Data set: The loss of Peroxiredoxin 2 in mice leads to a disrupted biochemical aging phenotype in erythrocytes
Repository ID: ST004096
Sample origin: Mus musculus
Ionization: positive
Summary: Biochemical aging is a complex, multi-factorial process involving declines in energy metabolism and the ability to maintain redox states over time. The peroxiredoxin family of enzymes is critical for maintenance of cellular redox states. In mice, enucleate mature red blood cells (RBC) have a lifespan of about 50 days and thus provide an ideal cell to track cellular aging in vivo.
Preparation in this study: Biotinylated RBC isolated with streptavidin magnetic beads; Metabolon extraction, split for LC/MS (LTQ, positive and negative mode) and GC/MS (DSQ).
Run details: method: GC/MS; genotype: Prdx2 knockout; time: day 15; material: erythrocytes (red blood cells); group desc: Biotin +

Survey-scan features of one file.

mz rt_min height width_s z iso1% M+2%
71.1 6.21 1.1e6 1 - - -
105.0 6.21 1.1e6 1 - - -
269.1 6.21 1.1e6 1 1 22 12
282.1 6.21 1.0e6 1 - - -
151.1 6.21 9.9e5 2 1 13 25
293.2 6.21 8.5e5 2 - - -
165.1 6.21 7.6e5 2 - - -
179.1 6.21 7.5e5 1 - - -
136.1 6.21 7.0e5 1 - - -
61.1 6.21 6.9e5 2 1 10 22
177.1 6.21 6.9e5 1 - - -
183.0 6.21 6.8e5 1 - - -
224.3 6.21 6.6e5 1 - - -
167.0 6.21 6.5e5 1 - - -
57.1 6.21 6.5e5 2 - - -
281.2 6.21 6.3e5 1 - - -
58.1 6.21 5.9e5 2 - - -
70.1 6.21 5.4e5 3 - - -
89.0 6.21 4.9e5 1 - - -
120.1 6.21 4.8e5 2 - - -
116.1 6.21 4.8e5 2 - - -
310.8 6.21 4.6e5 1 - - -
267.1 6.21 4.4e5 1 - - -
311.8 6.21 4.4e5 2 - - -
223.2 6.21 4.3e5 2 - - -
55.1 6.21 4.2e5 2 - - -
145.2 6.21 4.2e5 1 - - -
197.1 6.21 4.1e5 1 - - -
253.1 6.21 4.0e5 1 1 27 -
163.1 6.21 4.0e5 1 - - -
104.0 6.21 3.9e5 1 - - -
180.1 6.21 3.5e5 1 - - -
199.2 6.21 3.5e5 1 - - -
295.5 6.21 1.5e6 2 - - -
103.0 6.21 1.2e6 2 - - -
210.1 6.21 9.0e5 2 - - -
293.7 6.21 6.6e5 2 - - -
204.2 6.21 4.2e5 2 - - -
69.0 6.23 5.5e5 2 - - -
127.1 6.23 1.2e6 2 - - -
170.2 6.24 4.3e5 1 - - -
73.0 6.42 3.6e6 1 1 9 -
110.1 6.42 7.0e5 1 1 11 -
56.1 6.42 6.8e5 1 - - -
294.2 6.42 6.2e5 1 1 24 5
77.0 6.42 4.7e5 2 - - -
72.1 6.43 4.7e5 2 - - -
142.1 6.44 8.2e5 1 - - -
112.1 6.46 2.1e6 1 1 9 -
56.1 6.46 8.2e5 1 - - -
98.1 6.46 6.5e5 1 1 13 -
224.1 6.46 6.0e5 1 1 10 -
68.1 6.46 3.8e5 1 - - -
69.0 6.46 3.6e5 2 - - -
124.6 6.54 6.0e5 1 - - -
73.0 6.55 1.0e7 1 1 9 7
282.2 6.55 5.3e6 1 1 20 5
125.1 6.55 3.4e6 1 1 7 7
213.2 6.55 2.8e6 1 1 19 5
267.2 6.55 2.7e6 1 1 14 6
56.1 6.55 2.3e6 1 - - -
97.1 6.55 2.3e6 1 - - -
147.1 6.55 2.2e6 1 1 17 7
69.1 6.55 2.0e6 1 - - -
77.0 6.55 1.8e6 1 - - -
140.1 6.55 1.3e6 1 - - -
98.1 6.55 1.1e6 1 - - -
111.1 6.55 9.7e5 1 - - -
82.1 6.55 8.7e5 1 - - -
96.1 6.55 8.1e5 1 - - -
177.2 6.55 8.0e5 1 1 13 5
198.2 6.55 7.7e5 1 1 17 4
281.2 6.55 6.9e5 1 - - -
104.0 6.55 6.9e5 1 - - -
55.1 6.55 6.7e5 1 - - -
253.1 6.55 6.5e5 1 1 24 6
70.1 6.55 6.2e5 1 - - -
212.1 6.55 5.6e5 1 - - -
95.1 6.55 4.9e5 1 - - -
163.1 6.55 4.5e5 1 - - -
84.1 6.55 4.1e5 1 - - -
146.3 6.55 4.0e5 1 - - -
83.1 6.55 3.9e5 1 - - -
120.0 6.55 3.5e5 1 1 17 -
72.1 6.55 1.3e6 1 - - -
68.1 6.55 8.4e5 1 - - -
169.2 6.55 5.7e5 1 - - -
54.1 6.55 5.2e5 1 - - -
57.1 6.55 4.8e5 1 - - -
123.2 6.55 4.1e5 1 - - -
86.1 6.55 4.0e5 1 - - -
78.1 6.55 3.8e5 1 - - -
81.1 6.55 3.7e5 1 - - -
58.1 6.55 3.7e5 1 - - -
162.1 6.55 3.7e5 1 - - -
109.1 6.55 3.6e5 1 - - -
282.2 6.66 3.5e5 1 1 26 6
98.1 6.66 3.4e6 1 1 11 -
82.1 6.66 1.1e6 2 1 11 18
77.1 6.66 6.4e5 2 1 12 10
